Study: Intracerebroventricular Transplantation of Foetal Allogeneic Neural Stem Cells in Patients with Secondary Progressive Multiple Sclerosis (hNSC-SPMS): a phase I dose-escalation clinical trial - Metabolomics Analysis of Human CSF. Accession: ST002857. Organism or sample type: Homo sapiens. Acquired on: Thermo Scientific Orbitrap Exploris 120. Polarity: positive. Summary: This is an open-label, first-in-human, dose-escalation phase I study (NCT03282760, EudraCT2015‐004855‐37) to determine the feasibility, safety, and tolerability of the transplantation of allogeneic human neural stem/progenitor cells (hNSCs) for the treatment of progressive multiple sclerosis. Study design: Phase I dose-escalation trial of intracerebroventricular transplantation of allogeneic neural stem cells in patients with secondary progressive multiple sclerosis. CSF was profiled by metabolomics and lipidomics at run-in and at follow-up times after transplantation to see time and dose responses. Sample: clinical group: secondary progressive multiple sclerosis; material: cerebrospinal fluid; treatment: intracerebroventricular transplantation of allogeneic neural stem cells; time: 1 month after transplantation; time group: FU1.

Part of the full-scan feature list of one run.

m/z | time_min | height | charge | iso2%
400.338 | 2.11 | 3.8e4 | - | -
228.196 | 2.11 | 5.9e5 | 1 | -
298.111 | 2.11 | 1.2e5 | - | -
391.209 | 2.11 | 6.1e4 | - | -
152.071 | 2.11 | 4.3e4 | - | -
472.902 | 2.11 | 1.2e5 | - | -
167.107 | 2.11 | 1.2e5 | - | -
191.164 | 2.11 | 1.1e5 | - | -
799.669 | 2.11 | 5.7e4 | - | -
395.204 | 2.11 | 4.8e4 | - | -
139.112 | 2.11 | 3.7e4 | - | -
124.087 | 2.12 | 1.6e5 | - | -
377.023 | 2.12 | 1.5e5 | - | -
702.864 | 2.12 | 9.9e4 | - | -
422.882 | 2.12 | 8.4e4 | - | -
725.558 | 2.12 | 6.1e4 | - | -
542.928 | 2.12 | 5.8e4 | - | -
249.146 | 2.12 | 5.6e4 | - | -
252.876 | 2.12 | 4.1e4 | - | -
498.901 | 2.12 | 6.1e5 | 1 | -
270.978 | 2.12 | 5.9e5 | - | -
225.043 | 2.12 | 5.4e5 | - | -
140.068 | 2.12 | 5.3e5 | - | -
218.920 | 2.12 | 5.1e5 | - | -
352.898 | 2.12 | 3.6e5 | - | -
566.889 | 2.12 | 3.5e5 | - | -
372.882 | 2.12 | 3.4e5 | - | -
420.885 | 2.12 | 3.0e5 | - | -
113.071 | 2.12 | 2.9e5 | - | -
180.990 | 2.12 | 2.8e5 | - | -
440.869 | 2.12 | 2.5e5 | - | -
249.058 | 2.12 | 2.1e5 | - | -
82.945 | 2.12 | 2.1e5 | - | -
265.090 | 2.12 | 1.8e5 | - | -
488.873 | 2.12 | 1.8e5 | - | -
361.036 | 2.12 | 1.6e5 | - | -
186.981 | 2.12 | 1.5e5 | - | -
634.876 | 2.12 | 1.4e5 | - | -
760.586 | 2.12 | 1.4e5 | - | -
284.910 | 2.12 | 1.4e5 | - | -
181.988 | 2.12 | 1.4e5 | - | -
208.032 | 2.12 | 1.3e5 | - | -
835.667 | 2.12 | 1.3e5 | 1 | -
250.038 | 2.12 | 1.3e5 | - | -
782.568 | 2.12 | 1.3e5 | 1 | -
465.127 | 2.12 | 1.2e5 | 1 | -
162.907 | 2.12 | 1.2e5 | - | -
138.995 | 2.12 | 1.2e5 | - | -
242.925 | 2.12 | 1.1e5 | - | -
508.857 | 2.12 | 1.1e5 | - | -
354.895 | 2.12 | 1.1e5 | - | -
474.940 | 2.12 | 1.1e5 | - | -
209.946 | 2.12 | 1.0e5 | - | -
406.953 | 2.12 | 1.0e5 | - | -
810.600 | 2.12 | 9.6e4 | 1 | -
139.963 | 2.12 | 9.6e4 | - | -
556.860 | 2.12 | 9.5e4 | - | -
482.857 | 2.12 | 9.3e4 | - | -
281.106 | 2.12 | 9.2e4 | - | -
183.986 | 2.12 | 9.0e4 | - | -
208.040 | 2.12 | 8.3e4 | - | -
624.848 | 2.12 | 8.3e4 | - | -
338.965 | 2.12 | 8.0e4 | - | -
770.851 | 2.12 | 7.7e4 | - | -
493.203 | 2.12 | 7.6e4 | - | -
209.029 | 2.12 | 6.7e4 | - | -
576.844 | 2.12 | 6.6e4 | - | -
256.962 | 2.12 | 6.3e4 | - | -
306.895 | 2.12 | 6.2e4 | - | -
384.963 | 2.12 | 6.2e4 | - | -
286.907 | 2.12 | 6.1e4 | - | -
140.962 | 2.12 | 6.0e4 | - | -
201.991 | 2.12 | 5.9e4 | - | -
490.869 | 2.12 | 5.7e4 | - | -
179.093 | 2.12 | 5.6e4 | - | -
286.310 | 2.12 | 5.4e4 | - | -
550.845 | 2.12 | 5.3e4 | - | -
758.570 | 2.12 | 5.1e4 | - | -
268.962 | 2.12 | 4.8e4 | - | -
425.966 | 2.12 | 4.8e4 | - | -
238.907 | 2.12 | 4.5e4 | - | -
429.089 | 2.12 | 4.2e4 | - | -
618.832 | 2.12 | 4.0e4 | - | -
298.082 | 2.12 | 3.9e4 | - | -
184.889 | 2.12 | 3.8e4 | - | -
263.056 | 2.13 | 7.0e5 | 1 | 11
813.685 | 2.13 | 2.3e5 | 1 | 21
511.230 | 2.13 | 2.0e5 | - | -
540.890 | 2.13 | 1.4e5 | - | -
788.617 | 2.13 | 1.4e5 | - | -
226.043 | 2.13 | 8.1e4 | - | -
668.177 | 2.13 | 6.6e4 | - | -
325.199 | 2.13 | 5.8e4 | - | -
704.579 | 2.13 | 5.7e4 | - | -
191.001 | 2.13 | 5.4e4 | - | -
565.069 | 2.13 | 5.1e4 | - | -
786.602 | 2.13 | 4.8e4 | - | -
371.279 | 2.13 | 4.7e4 | - | -
151.112 | 2.13 | 4.3e5 | - | -
109.065 | 2.13 | 2.4e5 | - | -
151.123 | 2.13 | 1.2e5 | - | -
214.090 | 2.13 | 9.5e4 | - | -
429.068 | 2.13 | 8.2e4 | - | -
945.200 | 2.13 | 8.0e4 | 1 | 72
333.167 | 2.13 | 7.8e4 | - | -
744.852 | 2.13 | 4.8e4 | - | -
375.212 | 2.14 | 6.6e5 | 1 | -
443.199 | 2.14 | 2.5e5 | - | -
241.074 | 2.14 | 2.0e5 | - | -
511.187 | 2.14 | 1.5e5 | - | -
277.216 | 2.14 | 1.4e5 | - | -
385.167 | 2.14 | 1.4e5 | - | -
199.180 | 2.14 | 6.9e4 | - | -
339.214 | 2.14 | 6.5e4 | - | -
371.316 | 2.14 | 4.1e4 | - | -
709.091 | 2.14 | 4.0e4 | - | -
409.256 | 2.14 | 5.9e5 | 1 | -
688.162 | 2.14 | 4.8e5 | 1 | 38
113.071 | 2.14 | 2.6e5 | - | -
209.154 | 2.14 | 2.4e5 | - | -
304.300 | 2.14 | 1.8e5 | - | -
419.240 | 2.14 | 1.0e5 | - | -
90.008 | 2.14 | 9.7e4 | - | -
538.145 | 2.14 | 9.0e4 | - | -
393.298 | 2.14 | 8.2e4 | - | -
258.279 | 2.14 | 7.0e4 | - | -
305.172 | 2.14 | 6.3e4 | - | -
404.301 | 2.14 | 5.2e4 | - | -
112.519 | 2.14 | 4.2e4 | - | -
321.086 | 2.15 | 5.6e5 | - | -
693.117 | 2.15 | 5.3e5 | 1 | 40
192.138 | 2.15 | 2.9e5 | - | -
432.238 | 2.15 | 2.8e5 | - | -
453.168 | 2.15 | 1.4e5 | - | -
150.091 | 2.15 | 1.4e5 | - | -
215.164 | 2.15 | 1.3e5 | - | -
197.154 | 2.15 | 9.1e4 | - | -
934.223 | 2.15 | 7.3e4 | - | -
536.166 | 2.15 | 4.9e4 | - | -
283.190 | 2.15 | 4.0e4 | - | -
227.164 | 2.15 | 5.1e4 | - | -
645.187 | 2.16 | 1.7e5 | 1 | 37
211.131 | 2.16 | 1.1e5 | - | -
407.847 | 2.16 | 7.0e4 | - | -
263.162 | 2.16 | 6.6e4 | - | -
383.259 | 2.16 | 4.4e4 | - | -
804.264 | 2.16 | 4.3e4 | - | -
692.157 | 2.16 | 3.9e4 | - | -
485.113 | 2.16 | 2.6e5 | 1 | 23
165.139 | 2.16 | 2.0e5 | - | -
243.196 | 2.16 | 6.9e4 | - | -
640.231 | 2.16 | 5.8e4 | - | -
283.030 | 2.16 | 5.4e4 | - | -
480.157 | 2.16 | 5.1e4 | - | -
359.241 | 2.16 | 5.0e4 | - | -
311.185 | 2.16 | 5.7e5 | - | -
299.183 | 2.16 | 3.4e5 | 1 | -
113.071 | 2.16 | 3.4e5 | - | -
124.087 | 2.16 | 3.0e5 | - | -
176.107 | 2.16 | 2.9e5 | - | -
431.068 | 2.16 | 2.6e5 | 1 | 22
111.522 | 2.16 | 9.0e4 | - | -
343.286 | 2.16 | 5.6e4 | 2 | -
327.008 | 2.17 | 4.8e5 | - | -
329.005 | 2.17 | 4.7e5 | - | -
113.964 | 2.17 | 3.7e5 | - | -
135.003 | 2.17 | 3.3e5 | - | -
109.023 | 2.17 | 3.1e5 | - | -
333.167 | 2.17 | 2.3e5 | - | -
331.002 | 2.17 | 1.5e5 | - | -
407.346 | 2.17 | 1.4e5 | - | -
933.224 | 2.17 | 1.3e5 | - | -
99.014 | 2.17 | 1.2e5 | - | -
398.341 | 2.17 | 1.2e5 | 2 | -
608.877 | 2.17 | 1.1e5 | - | -
359.029 | 2.17 | 8.3e4 | - | -
69.070 | 2.17 | 6.4e4 | - | -
183.988 | 2.17 | 6.2e4 | - | -
77.999 | 2.17 | 6.1e4 | - | -
68.993 | 2.17 | 5.5e4 | - | -
89.008 | 2.17 | 5.2e4 | - | -
112.520 | 2.17 | 3.8e4 | - | -
168.919 | 2.17 | 3.7e4 | - | -
110.522 | 2.17 | 4.5e5 | - | -
209.154 | 2.18 | 4.3e5 | 1 | -
484.116 | 2.18 | 1.2e5 | - | -
229.068 | 2.18 | 1.2e5 | - | -
449.079 | 2.18 | 1.1e5 | 1 | 21
413.288 | 2.18 | 4.3e4 | - | -
194.154 | 2.18 | 4.0e4 | - | -
119.086 | 2.19 | 6.0e5 | 1 | -
488.301 | 2.19 | 4.7e5 | 1 | -
235.130 | 2.19 | 3.9e5 | - | -
276.096 | 2.19 | 3.6e5 | 2 | -
494.254 | 2.19 | 2.3e5 | - | -
446.254 | 2.19 | 1.6e5 | 1 | -
483.249 | 2.19 | 1.5e5 | - | -
259.125 | 2.19 | 1.3e5 | - | -
473.265 | 2.19 | 8.9e4 | - | -
777.131 | 2.19 | 7.9e4 | - | -
